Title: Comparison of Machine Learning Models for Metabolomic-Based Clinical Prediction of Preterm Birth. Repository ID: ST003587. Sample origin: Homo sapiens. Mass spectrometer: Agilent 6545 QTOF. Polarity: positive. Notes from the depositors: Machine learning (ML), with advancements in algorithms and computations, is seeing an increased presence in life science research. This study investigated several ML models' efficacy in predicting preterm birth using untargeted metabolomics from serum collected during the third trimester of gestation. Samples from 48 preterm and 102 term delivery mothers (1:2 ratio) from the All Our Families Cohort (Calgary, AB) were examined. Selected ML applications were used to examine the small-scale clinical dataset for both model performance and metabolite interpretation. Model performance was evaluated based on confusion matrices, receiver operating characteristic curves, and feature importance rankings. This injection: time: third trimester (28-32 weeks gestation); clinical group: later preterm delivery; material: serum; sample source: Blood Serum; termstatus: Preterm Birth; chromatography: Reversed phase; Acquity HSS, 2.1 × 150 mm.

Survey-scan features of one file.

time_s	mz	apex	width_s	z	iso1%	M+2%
122	145.034	8.9e2	10	-	-	-
122	162.058	8.8e2	5	-	-	-
122	182.079	1.7e3	9	-	-	-
123	183.062	1.5e3	7	-	-	-
123	247.072	8.8e2	8	-	-	-
123	419.194	8.2e2	6	-	-	-
123	228.573	7.3e2	6	-	-	-
124	141.958	3.4e3	112	-	-	-
124	201.073	1.7e3	11	-	-	-
124	195.063	7.1e2	8	-	-	-
124	188.128	6.2e2	10	-	-	-
125	234.133	4.3e3	12	-	-	-
125	239.077	1.9e3	7	-	-	-
125	262.127	1.3e3	10	-	-	-
125	261.059	7.8e2	5	-	-	-
125	253.117	7.2e2	6	-	-	-
125	162.091	2.0e3	9	1	16	-
126	88.076	8.6e2	8	-	-	-
127	321.141	6.5e2	15	-	-	-
127	83.085	6.1e2	6	-	-	-
127	144.047	6.1e2	4	-	-	-
128	159.065	6.6e2	9	-	-	-
128	130.086	1.7e3	7	-	-	-
128	276.143	8.9e2	6	-	-	-
129	152.068	2.6e3	7	-	-	-
129	316.135	2.0e3	6	1	18	-
129	156.027	6.8e2	7	-	-	-
129	122.096	1.0e3	9	-	-	-
130	198.073	1.7e3	8	-	-	-
131	187.094	7.5e2	8	-	-	-
132	168.063	3.7e3	7	-	-	-
132	156.063	6.9e2	6	-	-	-
133	191.078	2.1e3	8	-	-	-
133	289.124	1.8e3	10	-	-	-
133	227.052	2.0e3	6	-	-	-
134	166.047	1.2e3	14	-	-	-
134	210.073	6.3e2	9	-	-	-
135	124.028	4.1e3	7	-	-	-
135	247.048	3.8e3	7	-	-	-
135	210.112	1.4e3	10	-	-	-
135	101.060	1.3e3	7	-	-	-
135	136.028	1.3e3	5	-	-	-
135	99.044	4.3e3	7	-	-	-
135	139.036	4.0e3	8	-	-	-
135	299.047	2.1e3	5	-	-	-
135	277.065	1.9e3	5	-	-	-
136	212.000	9.0e2	7	-	-	-
136	98.518	2.1e3	7	-	-	-
136	162.022	1.0e3	6	-	-	-
137	193.045	9.3e2	6	-	-	-
137	267.133	2.7e3	6	-	-	-
137	240.083	1.4e3	9	-	-	-
137	158.118	6.3e2	6	-	-	-
137	98.059	6.2e2	8	-	-	-
138	204.123	1.8e3	7	-	-	-
139	113.060	8.0e2	6	-	-	-
139	214.076	8.6e2	10	-	-	-
141	81.520	1.2e3	28	-	-	-
141	237.110	9.5e2	5	-	-	-
141	247.128	1.1e3	7	-	-	-
141	180.063	8.4e2	10	-	-	-
142	104.008	6.7e2	97	-	-	-
143	152.069	1.9e3	15	-	-	-
143	156.063	1.4e3	7	-	-	-
143	89.507	4.7e3	127	-	-	-
144	188.124	9.2e2	9	-	-	-
145	149.020	1.4e3	9	-	-	-
146	182.985	1.0e3	83	-	-	-
147	157.096	3.1e3	4	-	-	-
147	111.091	2.2e3	5	-	-	-
148	164.920	7.3e2	42	-	-	-
149	242.100	1.1e3	12	-	-	-
149	136.075	7.2e2	6	-	-	-
149	279.100	6.1e2	9	-	-	-
149	150.052	6.0e2	19	-	-	-
149	202.143	1.5e3	8	-	-	-
149	141.052	6.5e2	7	-	-	-
150	163.034	2.7e3	6	-	-	-
150	209.092	2.6e3	7	-	-	-
150	195.082	3.2e3	18	1	11	-
151	139.095	9.6e2	7	-	-	-
151	260.149	7.4e2	14	-	-	-
151	169.047	3.6e3	10	-	-	-
152	334.172	8.3e2	9	-	-	-
152	216.123	6.3e2	8	-	-	-
152	187.094	3.3e3	8	-	-	-
153	275.109	3.5e3	9	1	10	-
153	215.052	1.9e3	11	-	-	-
153	181.057	6.8e2	7	-	-	-
153	305.085	6.6e2	7	-	-	-
154	226.105	8.6e2	6	-	-	-
154	167.067	1.7e3	12	-	-	-
154	172.096	1.6e3	7	-	-	-
155	118.065	7.8e2	8	-	-	-
155	280.091	7.8e2	6	-	-	-
155	104.057	3.9e3	7	-	-	-
155	91.054	2.9e3	7	-	-	-
155	324.159	1.3e3	7	-	-	-
156	283.164	1.3e3	8	-	-	-
156	102.046	1.2e3	7	-	-	-
156	296.079	7.5e2	7	-	-	-
156	105.070	1.2e3	8	-	-	-
156	191.078	7.2e2	7	-	-	-
156	188.068	4.7e3	6	1	12	-
156	149.059	4.4e3	7	-	-	-
156	77.038	2.5e3	7	-	-	-
156	93.070	1.7e3	6	-	-	-
156	250.038	8.9e2	7	-	-	-
156	119.073	8.7e2	7	-	-	-
157	210.049	2.9e3	7	-	-	-
157	225.123	1.8e3	12	-	-	-
157	282.119	1.9e3	4	1	15	-
158	243.083	1.8e3	15	-	-	-
158	279.130	9.1e2	6	-	-	-
158	257.098	8.4e2	9	-	-	-
158	118.046	1.3e3	6	-	-	-
158	92.535	1.1e3	6	-	-	-
158	471.229	8.3e2	7	-	-	-
158	273.093	7.7e2	19	-	-	-
159	189.043	2.6e3	6	-	-	-
159	265.153	7.2e2	5	-	-	-
159	87.080	1.2e3	6	-	-	-
159	247.112	6.4e2	11	-	-	-
159	185.078	4.9e3	11	1	9	-
160	328.138	2.3e3	16	-	-	-
160	175.107	1.6e3	9	-	-	-
160	228.088	1.2e3	30	-	-	-
160	113.059	7.1e2	6	-	-	-
160	306.149	1.5e3	31	-	-	-
160	310.127	8.4e2	14	-	-	-
160	193.045	6.0e2	6	-	-	-
161	203.052	3.2e3	7	-	-	-
161	211.057	1.3e3	13	-	-	-
161	184.028	6.0e2	7	-	-	-
162	187.057	7.1e2	9	-	-	-
162	159.064	7.4e2	7	-	-	-
163	183.099	7.2e2	4	-	-	-
164	90.091	2.1e3	8	-	-	-
164	114.091	1.4e3	7	-	-	-
164	215.124	8.9e2	6	-	-	-
164	204.123	3.6e3	5	-	-	-
164	173.080	2.3e3	9	-	-	-
164	240.101	8.7e2	11	-	-	-
164	285.177	1.2e3	6	-	-	-
165	122.964	9.1e2	125	-	-	-
165	239.077	7.3e2	6	-	-	-
165	261.059	1.4e3	5	-	-	-
166	192.063	4.1e3	7	1	10	-
167	180.101	1.1e3	6	-	-	-
167	169.083	9.3e2	10	-	-	-
167	233.099	9.3e2	23	-	-	-
168	231.083	1.4e3	8	-	-	-
168	186.073	1.1e3	5	-	-	-
168	146.041	8.8e2	7	-	-	-
168	187.094	1.5e3	6	-	-	-
168	139.075	9.0e2	5	-	-	-
169	205.044	4.0e3	5	1	7	-
169	120.531	1.2e3	6	-	-	-
169	165.052	7.8e2	10	-	-	-
169	97.065	6.3e2	6	-	-	-
169	186.956	6.1e2	71	-	-	-
169	261.120	2.2e3	14	-	-	-
169	319.098	8.3e2	6	-	-	-
169	125.060	1.5e3	3	-	-	-
169	326.242	8.7e2	5	-	-	-
170	225.074	6.2e2	8	-	-	-
170	195.063	1.3e3	5	-	-	-
171	295.127	2.0e3	5	1	17	-
171	164.068	1.5e3	7	-	-	-
171	185.042	1.9e3	6	-	-	-
171	224.126	1.3e3	7	-	-	-
171	269.148	7.4e2	8	-	-	-
171	334.172	2.3e3	6	1	19	-
171	219.112	7.0e2	5	-	-	-
171	246.144	6.4e2	5	-	-	-
172	239.088	8.6e2	7	-	-	-
172	132.003	3.4e3	166	-	-	-
172	321.141	3.1e3	6	1	14	-
172	216.123	2.3e3	4	1	12	-
172	307.161	1.5e3	5	-	-	-
173	299.159	1.2e3	5	-	-	-
173	147.052	4.4e3	7	1	7	-
173	218.175	1.1e3	3	-	-	-
173	320.157	3.4e3	5	-	-	-
173	181.094	1.0e3	15	-	-	-
173	246.103	6.4e2	6	-	-	-
173	284.111	6.4e2	7	-	-	-
174	240.084	9.1e2	6	-	-	-
174	221.089	7.0e2	7	-	-	-
174	171.062	3.9e3	4	-	-	-
174	167.067	3.7e3	4	-	-	-
174	182.078	1.3e3	7	-	-	-
174	224.090	1.3e3	9	-	-	-
174	197.078	2.9e3	5	-	-	-
174	215.088	2.9e3	4	1	12	-
174	201.073	2.7e3	5	1	11	-
174	123.091	9.7e2	28	-	-	-
175	61.007	1.2e3	47	-	-	-
175	226.105	9.6e2	9	-	-	-
175	211.094	3.3e3	5	-	-	-
175	228.084	1.0e3	4	-	-	-
175	212.128	7.2e2	10	-	-	-
175	260.158	6.3e2	5	-	-	-
176	130.065	9.9e2	8	-	-	-
176	289.124	9.5e2	5	-	-	-
176	152.107	7.6e2	4	-	-	-
176	319.139	1.5e3	4	-	-	-
176	255.083	1.4e3	11	-	-	-
176	302.146	1.6e3	5	-	-	-
176	200.071	7.4e2	4	-	-	-
176	155.068	6.7e2	11	-	-	-
177	259.075	7.3e2	4	-	-	-
177	290.158	8.4e2	6	-	-	-
177	222.079	7.9e2	4	-	-	-
177	342.154	6.7e2	4	-	-	-
177	158.002	1.2e3	127	-	-	-
178	68.993	3.1e3	164	-	-	-
178	171.582	6.3e2	4	-	-	-
178	555.275	6.1e2	4	-	-	-
178	184.169	1.6e3	5	-	-	-
178	172.133	6.1e2	5	-	-	-
178	102.091	6.0e2	6	-	-	-
179	296.064	7.5e2	4	-	-	-
179	219.053	1.9e3	4	-	-	-
179	116.070	1.3e3	6	-	-	-
179	212.148	7.5e2	4	-	-	-
179	117.540	7.0e2	4	-	-	-
179	233.077	1.2e3	4	-	-	-
179	156.102	6.5e2	5	-	-	-
180	203.139	9.3e2	5	-	-	-
180	87.028	7.0e2	4	-	-	-
180	181.047	2.4e3	6	-	-	-
180	273.093	1.1e3	6	-	-	-
180	138.052	2.1e3	6	-	-	-
180	379.710	1.6e3	4	2	42	-
180	264.613	1.3e3	4	2	42	-
180	125.107	7.5e2	5	-	-	-
180	220.115	1.3e3	5	-	-	-
180	188.031	8.1e2	5	-	-	-
181	228.120	6.0e2	7	-	-	-
181	242.100	1.5e3	5	-	-	-
181	395.177	7.5e2	6	-	-	-
182	231.083	2.6e3	4	-	-	-
182	147.030	1.3e3	55	-	-	-
182	437.310	1.2e3	4	1	33	-
182	180.063	2.3e3	13	-	-	-
182	207.023	1.0e3	5	-	-	-
182	121.520	8.7e2	5	-	-	-
182	178.122	6.7e2	18	-	-	-
183	249.159	2.6e3	6	1	16	-
183	291.131	8.6e2	7	-	-	-
183	146.117	7.6e2	4	-	-	-
183	101.007	6.5e2	4	-	-	-
183	173.079	1.6e3	5	-	-	-
183	218.137	1.2e3	3	-	-	-
183	203.088	1.2e3	6	-	-	-
183	289.124	1.1e3	6	-	-	-
183	249.064	8.2e2	5	-	-	-
184	211.143	8.9e2	5	-	-	-
184	231.119	6.0e2	5	-	-	-
184	232.154	4.7e3	5	1	12	-
184	167.067	1.9e3	6	-	-	-
184	192.063	8.9e2	6	-	-	-
184	84.960	1.9e3	176	-	-	-
185	238.106	1.9e3	4	-	-	-
185	170.118	1.6e3	4	-	-	-
185	254.099	7.8e2	8	-	-	-
185	176.073	2.2e3	5	-	-	-
185	183.072	1.7e3	3	-	-	-
185	257.148	1.0e3	5	-	-	-
185	212.094	7.6e2	6	-	-	-
186	257.099	3.6e3	5	1	13	-
186	201.073	3.1e3	6	-	-	-
186	170.081	2.0e3	6	-	-	-
186	130.526	1.5e3	4	-	-	-
186	190.047	7.3e2	5	-	-	-
186	348.188	6.0e2	3	-	-	-
186	140.068	2.9e3	11	-	-	-
186	151.039	1.7e3	3	-	-	-
186	271.040	1.2e3	3	-	-	-
186	293.146	9.9e2	4	-	-	-
186	212.091	8.6e2	2	-	-	-
186	279.131	1.5e3	7	-	-	-
186	110.012	1.1e3	4	-	-	-
186	227.052	8.4e2	4	-	-	-
186	156.037	7.8e2	4	-	-	-
187	229.069	4.1e3	6	1	9	-
187	239.088	2.2e3	4	-	-	-
187	337.172	8.8e2	12	-	-	-
187	276.143	6.7e2	5	-	-	-
187	184.094	1.2e3	8	-	-	-
187	144.102	1.2e3	5	-	-	-
187	169.097	1.1e3	4	-	-	-
187	235.105	6.3e2	4	-	-	-
188	201.109	1.2e3	4	-	-	-
188	194.117	6.1e2	11	-	-	-
188	165.052	6.0e2	12	-	-	-
188	186.112	9.6e2	3	-	-	-
189	125.986	3.6e3	168	-	-	-
189	194.079	1.6e3	5	-	-	-
189	277.124	6.6e2	4	-	-	-
189	172.133	2.5e3	4	-	-	-
189	251.055	1.6e3	3	-	-	-
189	244.087	1.2e3	6	-	-	-
190	219.053	4.9e3	5	1	10	-
190	200.127	8.3e2	4	-	-	-
190	319.135	7.9e2	7	-	-	-
190	253.152	6.3e2	5	-	-	-
190	182.078	2.6e3	8	-	-	-
190	224.089	2.0e3	7	-	-	-
190	87.028	1.6e3	4	-	-	-
190	144.080	6.0e2	7	-	-	-
190	107.541	1.5e3	5	-	-	-
190	133.051	9.0e2	4	-	-	-
190	124.075	6.5e2	4	-	-	-
191	319.162	3.5e3	16	-	-	-
191	224.127	1.3e3	4	-	-	-
191	212.095	7.9e2	17	-	-	-
191	204.159	7.6e2	4	-	-	-
191	471.229	6.8e2	3	-	-	-
191	97.065	6.5e2	6	-	-	-
191	183.063	5.0e3	6	-	-	-
191	205.044	7.8e2	4	-	-	-
191	300.133	1.4e3	3	-	-	-
192	225.122	7.8e2	2	-	-	-
192	242.100	1.6e3	6	-	-	-
192	149.057	6.6e2	4	-	-	-
192	168.100	1.7e3	4	-	-	-
193	258.205	7.5e2	6	-	-	-
193	287.109	2.5e3	4	1	12	-
193	193.083	2.4e3	4	-	-	-
193	247.114	1.9e3	6	-	-	-
193	126.055	1.2e3	4	-	-	-
193	227.052	9.1e2	4	-	-	-
193	208.094	2.2e3	12	-	-	-
193	185.128	1.8e3	3	-	-	-
193	146.117	9.3e2	5	-	-	-
194	231.083	4.2e3	5	-	-	-
194	108.044	7.4e2	4	-	-	-
195	221.090	1.7e3	7	-	-	-
195	320.164	6.9e2	16	-	-	-
195	165.052	9.3e2	5	-	-	-
195	303.104	7.3e2	9	-	-	-
195	143.070	2.3e3	4	-	-	-
195	214.143	1.6e3	3	-	-	-
195	334.172	9.0e2	4	-	-	-
196	113.059	6.1e2	3	-	-	-
196	269.148	6.1e2	4	-	-	-
196	283.164	1.3e3	11	-	-	-
197	201.073	3.7e3	6	-	-	-
197	276.143	2.9e3	4	1	15	-
197	165.112	2.5e3	3	-	-	-
197	102.033	1.3e3	3	-	-	-
197	472.681	8.4e2	4	-	-	-
197	290.146	6.2e2	5	-	-	-
197	249.063	1.3e3	3	-	-	-
197	491.655	1.3e3	4	2	52	-
197	944.355	6.1e2	3	-	-	-
197	144.102	1.8e3	5	-	-	-
197	335.156	1.1e3	7	-	-	-
197	244.128	8.7e2	3	-	-	-
197	105.525	7.3e2	4	-	-	-
197	966.338	6.9e2	3	1	39	-
197	261.064	6.7e2	5	-	-	-
198	175.034	1.8e3	5	-	-	-
198	164.068	9.6e2	9	-	-	-
198	273.130	1.7e3	7	-	-	-
198	256.115	1.1e3	5	-	-	-
198	189.075	9.6e2	5	-	-	-
198	131.036	7.5e2	5	-	-	-
198	185.114	7.1e2	4	-	-	-
198	153.052	1.2e3	5	-	-	-
199	309.180	9.5e2	7	-	-	-
199	250.105	1.3e3	5	-	-	-
199	258.169	2.6e3	3	1	12	-
199	255.083	1.1e3	10	-	-	-
200	238.105	1.1e3	7	-	-	-
200	111.080	9.1e2	14	-	-	-
200	225.073	3.3e3	8	-	-	-
200	191.092	1.4e3	3	-	-	-
201	197.127	7.6e2	3	-	-	-
201	271.114	2.0e3	10	1	18	-
201	582.297	1.8e3	4	1	26	-
201	222.112	9.0e2	9	-	-	-
201	199.058	4.3e3	6	-	-	-
201	323.156	4.0e3	10	1	19	-
201	195.073	1.7e3	4	-	-	-
201	277.116	1.2e3	9	-	-	-
201	280.128	1.1e3	3	-	-	-
201	270.130	8.0e2	8	-	-	-
201	254.100	7.2e2	5	-	-	-
202	229.104	4.3e3	19	1	11	-
202	167.067	1.7e3	4	-	-	-
202	109.064	1.6e3	4	-	-	-
202	228.123	1.4e3	2	-	-	-
202	103.528	1.2e3	3	-	-	-
202	115.075	1.1e3	4	-	-	-
202	269.119	1.0e3	10	-	-	-
202	196.094	8.8e2	12	-	-	-
202	105.015	6.9e2	4	-	-	-
